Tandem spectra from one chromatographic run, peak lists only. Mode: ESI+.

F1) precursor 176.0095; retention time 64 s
strong (>30%): 97.997 107.001 116.007 137.002 146.008
medium (5-30%): 99.988 107.998 117.005 125.013 137.999 147.006
weak (<5%): 89.979 90.982 98.996 101.003 108.996 110.013 118.000 119.003 126.012 129.999 138.993 140.011 147.991 155.013

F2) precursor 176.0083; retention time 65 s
strong (>30%): 107.001 116.006 137.002 146.008
medium (5-30%): 97.996 98.995 107.997 117.005 125.012 138.001 147.002
weak (<5%): 89.980 90.981 99.990 101.005 109.000 109.995 115.841 118.002 118.949 118.994 119.922 126.015 134.974 138.993 140.009 147.997

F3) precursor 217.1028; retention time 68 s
strong (>30%): 97.994 106.999 116.007 137.002 146.008 147.004 176.006
medium (5-30%): 90.982 98.988 99.995 107.995 108.998 110.013 117.003 125.012 125.971 136.967 138.001 139.002 140.005 141.000 155.003 158.960 177.009
weak (<5%): 117.997 148.006 178.005 201.002

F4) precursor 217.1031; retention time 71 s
strong (>30%): 106.999 116.005 137.000 146.007 176.009
medium (5-30%): 97.993 99.991 107.999 117.007 118.001 125.013 137.999 138.998 140.004 141.000 147.007 148.005 149.001 159.007 177.005 217.107
weak (<5%): 90.984 108.989 155.011 178.011

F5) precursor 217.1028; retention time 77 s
strong (>30%): 107.001 116.006 137.000 146.008
medium (5-30%): 97.995 98.991 107.998 108.997 117.000 117.997 125.010 126.002 137.998 138.994 140.015 140.992 147.005 148.002 159.010 176.008 177.008 178.002 217.104
weak (<5%): 89.973 99.986 110.008 158.958 200.995

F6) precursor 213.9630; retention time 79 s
strong (>30%): 107.000 116.006 137.001 146.006
medium (5-30%): 97.995 99.990 107.995 117.005 125.010 126.002 137.996 147.005 176.010 177.010
weak (<5%): 64.032 90.980 98.988 108.991 118.010 120.004 137.043 137.092 138.999 145.964 155.012 156.016

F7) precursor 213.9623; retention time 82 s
strong (>30%): 116.005 137.002 146.008 176.009
medium (5-30%): 97.993 106.999 107.998 117.006 137.995 147.006 148.002 177.005
weak (<5%): 90.985 98.995 125.011 129.995 134.989 137.055 137.075 138.992 145.937 155.017 178.007

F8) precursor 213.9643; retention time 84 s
strong (>30%): 116.006 137.002 146.007 176.006
medium (5-30%): 97.995 98.998 106.999 107.997 117.005 125.012 138.000 147.004 177.011
weak (<5%): 90.989 98.979 99.984 108.991 138.985 186.003

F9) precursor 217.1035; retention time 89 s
strong (>30%): 107.000 116.005 137.002 146.006 176.006
medium (5-30%): 97.997 98.991 99.993 107.996 108.992 117.002 125.011 137.998 138.997 140.005 140.998 143.974 147.001 148.007 159.010 177.003 217.105
weak (<5%): 90.983 101.008 110.006 118.000 149.006 178.011

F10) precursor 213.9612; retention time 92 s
strong (>30%): 116.005 137.001 146.008 176.008
medium (5-30%): 97.995 106.999 117.006 125.015 137.996 147.005 177.008
weak (<5%): 83.019 99.991 107.998 126.000 148.002 152.981 176.068

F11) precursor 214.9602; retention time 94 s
strong (>30%): 107.001 116.005 137.001 146.007 176.009
medium (5-30%): 90.980 97.996 98.994 108.996 117.003 125.011 138.001 147.006 148.010 177.004
weak (<5%): 99.991 107.993 118.000 136.940 138.973 138.996 140.005 140.988 155.015 169.955 178.005

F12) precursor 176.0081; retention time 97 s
strong (>30%): 97.995 107.000 116.007 137.001 146.007
medium (5-30%): 98.992 101.002 108.000 108.996 117.002 118.008 125.010 137.999 147.003 148.003
weak (<5%): 90.985 99.989 101.963 106.970 109.992 115.948 126.012 127.013 139.001 146.038

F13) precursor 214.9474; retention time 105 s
strong (>30%): 116.007 137.002 146.007 176.007
medium (5-30%): 97.994 106.998 108.994 117.002 117.047 125.013 126.006 137.996 138.995 140.010 147.008 148.000 155.009 176.995 177.001 177.010
weak (<5%): 90.980 98.983 99.988 108.000 118.003 134.989 187.005

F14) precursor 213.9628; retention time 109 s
strong (>30%): 106.998 116.005 137.001 146.007 176.009
medium (5-30%): 97.995 99.991 107.997 117.001 138.000 147.005 177.006
weak (<5%): 91.988 117.989 125.012 126.014 148.001 155.012

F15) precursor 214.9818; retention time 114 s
strong (>30%): 107.000 137.001 146.009
medium (5-30%): 116.006 117.003 125.011 137.999 147.004 148.001 176.006 177.005
weak (<5%): 90.987 97.997 99.985 107.996 108.992 118.003 138.996 139.997 146.868 176.044 178.001

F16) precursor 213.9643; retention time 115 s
strong (>30%): 106.998 116.006 137.000 146.007
medium (5-30%): 97.995 99.991 107.990 116.998 125.010 137.999 147.007 176.007 177.008
weak (<5%): 98.992 136.900 136.939 138.994 145.970

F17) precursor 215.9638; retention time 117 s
strong (>30%): 107.002 116.005 137.000 146.008
medium (5-30%): 97.996 108.993 117.005 125.011 132.967 137.998 140.013 142.140 147.002 148.004 176.009 177.005
weak (<5%): 99.989 107.992 109.994 118.006 139.005 156.960

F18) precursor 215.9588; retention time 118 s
strong (>30%): 97.996 106.999 116.007 137.002 146.007
medium (5-30%): 98.994 99.992 108.997 117.003 117.999 125.010 126.013 137.997 138.997 140.009 147.005 147.999 176.004 177.005
weak (<5%): 90.986 107.999 115.974 119.930 134.977 141.001 155.006 157.019 159.007

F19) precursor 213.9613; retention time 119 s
strong (>30%): 116.005 137.001 146.006 147.006 176.009
medium (5-30%): 97.994 107.002 108.991 117.005 125.010 138.002 156.965 177.003
weak (<5%): 99.987 107.990 139.993 145.973

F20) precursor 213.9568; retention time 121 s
strong (>30%): 116.006 137.002 146.007
medium (5-30%): 97.995 106.999 107.993 138.001 147.002 176.009
weak (<5%): 90.984 117.005 125.011 177.005

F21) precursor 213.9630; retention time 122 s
strong (>30%): 116.004 137.000 146.008
medium (5-30%): 97.995 107.000 116.998 118.001 125.010 137.991 147.004 176.006 177.009
weak (<5%): 106.959 108.990 154.995

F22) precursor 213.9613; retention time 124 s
strong (>30%): 116.005 137.001 146.009
medium (5-30%): 97.992 98.989 107.001 107.998 125.008 138.001 147.002 176.008 177.001
weak (<5%): 108.993 116.998 134.982 137.047

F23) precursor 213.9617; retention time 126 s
strong (>30%): 137.000 146.005
medium (5-30%): 97.993 107.001 108.000 116.004 125.008 135.089 137.999 145.951 147.006 176.005 179.021 208.022
weak (<5%): 98.990 106.974 108.992 117.005 138.993 156.994 177.008

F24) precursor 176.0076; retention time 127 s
strong (>30%): 107.000 116.005 137.000 146.006
medium (5-30%): 97.996 98.985 101.007 107.995 108.995 117.002 125.011 126.013 136.964 137.993 147.001 148.009
weak (<5%): 90.981 99.993 100.986 102.005 109.993 118.002 118.943 127.000 137.067 138.993 140.003

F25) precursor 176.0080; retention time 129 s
strong (>30%): 97.996 106.999 116.006 137.002 146.007
medium (5-30%): 98.992 99.994 101.005 107.995 108.998 117.003 118.002 125.012 137.999 138.997 147.007 155.010 156.967
weak (<5%): 89.970 99.979 118.143 130.992 140.010 148.004 168.952

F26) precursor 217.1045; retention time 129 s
strong (>30%): 107.000 116.007 137.002 146.005
medium (5-30%): 83.106 97.995 99.992 108.001 108.996 117.007 118.003 120.951 122.987 125.006 126.004 137.998 139.000 140.012 140.990 147.006 148.006 158.954 159.006 168.964 176.010 177.000 177.998 217.107

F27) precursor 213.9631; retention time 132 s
strong (>30%): 107.001 116.005 137.000 146.008
medium (5-30%): 75.990 97.995 107.995 125.015 138.000 147.004 176.009 187.013
weak (<5%): 117.000 177.011

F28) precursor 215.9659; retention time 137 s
strong (>30%): 116.006 137.000 146.007
medium (5-30%): 97.996 107.000 108.005 117.002 125.011 137.996 140.013 147.006 148.008 176.006 177.009
weak (<5%): 99.992 108.999 139.005 140.999 176.992 178.006 179.036

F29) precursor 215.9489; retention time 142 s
strong (>30%): 107.001 116.005 125.014 137.000 146.007 147.001 176.010
medium (5-30%): 97.996 107.987 108.002 108.987 110.013 117.003 118.007 136.899 137.998 139.002 140.010 140.994 148.000 154.999 157.003 159.005 174.977 177.007 178.001 199.012

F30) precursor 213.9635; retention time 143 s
strong (>30%): 116.007 137.000 146.008
medium (5-30%): 97.995 106.998 108.002 125.009 126.017 138.001 139.066 147.004 155.007 176.010 177.005
weak (<5%): 117.008

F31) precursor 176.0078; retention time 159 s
strong (>30%): 106.999 116.006 137.003 146.008
medium (5-30%): 97.994 99.990 107.999 117.003 118.001 119.021 124.991 125.011 147.002 156.962 158.955
weak (<5%): 98.989 100.998 106.970 108.998 116.968 126.009 137.992

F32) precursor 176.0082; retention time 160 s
strong (>30%): 97.996 106.999 116.006 146.006
medium (5-30%): 98.987 117.001 118.005 125.010 137.000 138.000 147.008 156.958
weak (<5%): 89.979 99.990 101.003 107.996 108.993 120.954 126.003 138.957 140.002 146.095 148.006 155.020

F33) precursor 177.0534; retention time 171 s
strong (>30%): 97.995 101.000 107.000 116.006 125.010 137.002 146.008
medium (5-30%): 82.975 90.987 98.993 99.984 108.001 109.991 117.005 118.000 126.016 127.005 135.034 136.872 136.949 137.998 138.994 140.010 145.029 147.003 149.005 158.969 174.985

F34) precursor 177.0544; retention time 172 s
strong (>30%): 97.995 101.002 107.000 116.005 137.000 146.008
medium (5-30%): 98.994 107.993 108.999 109.994 117.007 117.036 118.002 125.012 130.071 132.007 134.980 136.921 136.939 139.000 140.014 145.027 147.010 148.004 164.042

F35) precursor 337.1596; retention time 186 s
strong (>30%): 101.951 107.000 116.005 137.000 146.008 179.964 228.996 259.003
medium (5-30%): 97.994 99.000 123.971 134.960 147.004 151.966 152.946 153.966 169.977 170.950 176.000 193.984 197.021 197.979 215.985 221.063 229.996 257.977 260.000 288.034

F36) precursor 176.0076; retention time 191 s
strong (>30%): 107.000 116.006 136.998 146.007
medium (5-30%): 97.994 98.991 101.007 108.993 117.001 118.003 125.010 137.998 138.993 147.003
weak (<5%): 89.977 90.983 99.990 106.943 107.996 109.987 111.950 115.886 116.041 134.974 138.953 148.003 155.000 156.968

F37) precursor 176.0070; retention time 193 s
strong (>30%): 97.995 107.000 116.006 137.001 146.006
medium (5-30%): 98.993 101.006 107.996 116.138 117.002 117.997 125.011 136.899 137.997 147.004 155.007
weak (<5%): 98.977 99.990 108.991 119.914 148.004 152.984 156.960 158.959

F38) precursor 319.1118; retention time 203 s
strong (>30%): 162.973 180.983 240.986
medium (5-30%): 163.977 164.967 181.989 185.990 190.043 198.995 241.990 259.001 319.112
weak (<5%): 134.977 149.971 182.975 242.988

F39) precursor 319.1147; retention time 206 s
strong (>30%): 162.973 180.986 240.986
medium (5-30%): 134.979 163.980 164.970 181.995 198.988 241.962 241.995 242.983 259.002 289.014

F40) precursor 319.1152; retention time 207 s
strong (>30%): 162.972 180.985 240.990
medium (5-30%): 134.984 146.034 163.979 164.975 181.990 198.989 258.994 319.115

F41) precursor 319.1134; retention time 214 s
strong (>30%): 162.973 180.985 240.988 319.113
medium (5-30%): 134.980 145.044 163.976 164.971 165.962 181.993 182.968 198.975 201.047 241.059 242.982 247.057 278.045
weak (<5%): 182.994 259.008

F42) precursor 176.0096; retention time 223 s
strong (>30%): 97.996 107.000 116.007 137.001 146.007
medium (5-30%): 98.989 99.983 107.999 108.999 117.004 125.012 137.998 138.995 147.003
weak (<5%): 90.977 101.007 106.973 110.000 118.000 126.010 147.994

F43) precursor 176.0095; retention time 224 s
strong (>30%): 97.996 107.001 116.006 137.000 146.008
medium (5-30%): 98.992 107.994 108.994 117.006 117.999 125.012 138.003 147.006 148.002
weak (<5%): 51.977 90.985 99.987 101.005 119.915 126.012 134.975 138.996 140.013 155.014

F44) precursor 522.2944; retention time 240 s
strong (>30%): 305.224 337.197 379.215 393.223 397.230 421.230 475.204 504.226 513.292 513.791

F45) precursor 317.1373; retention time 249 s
strong (>30%): 162.974 180.985 240.984
medium (5-30%): 134.977 158.935 181.986
weak (<5%): 198.980

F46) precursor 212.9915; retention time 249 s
strong (>30%): 116.007 137.001 146.007
medium (5-30%): 99.988 107.001 108.991 125.014 147.008 159.019 176.011

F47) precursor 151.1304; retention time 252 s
strong (>30%): 134.102 135.105 138.018 151.131
medium (5-30%): 119.992 120.087 123.011 131.999 136.112 139.017

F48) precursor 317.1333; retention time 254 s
strong (>30%): 162.972 180.982 240.987
medium (5-30%): 163.978 181.976 198.986 242.003 258.978 299.163
weak (<5%): 84.951

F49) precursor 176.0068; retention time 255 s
strong (>30%): 106.999 116.004 137.001 146.006
medium (5-30%): 97.996 98.995 99.990 107.998 108.994 117.005 117.996 125.009 138.001 147.000 147.996
weak (<5%): 90.980 101.004 126.005 136.955 138.031 138.993 140.009 156.965

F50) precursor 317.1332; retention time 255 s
strong (>30%): 162.972 180.981 240.983
medium (5-30%): 198.988 239.137 258.999 281.199
weak (<5%): 181.986 210.140

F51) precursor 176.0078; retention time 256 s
strong (>30%): 97.994 107.000 116.006 137.000 146.006
medium (5-30%): 98.990 106.954 107.995 117.002 117.998 125.011 138.001 147.007 148.006
weak (<5%): 90.986 91.976 99.991 101.008 108.993 124.981 139.001 156.965

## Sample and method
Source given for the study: Fungi
Mass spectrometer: maXis
Study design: A collection of fungal isolates from varied environments profiled by LC-MS on a maXis instrument for the GNPS platform.
Method: maXis
Project: Fungi Collection
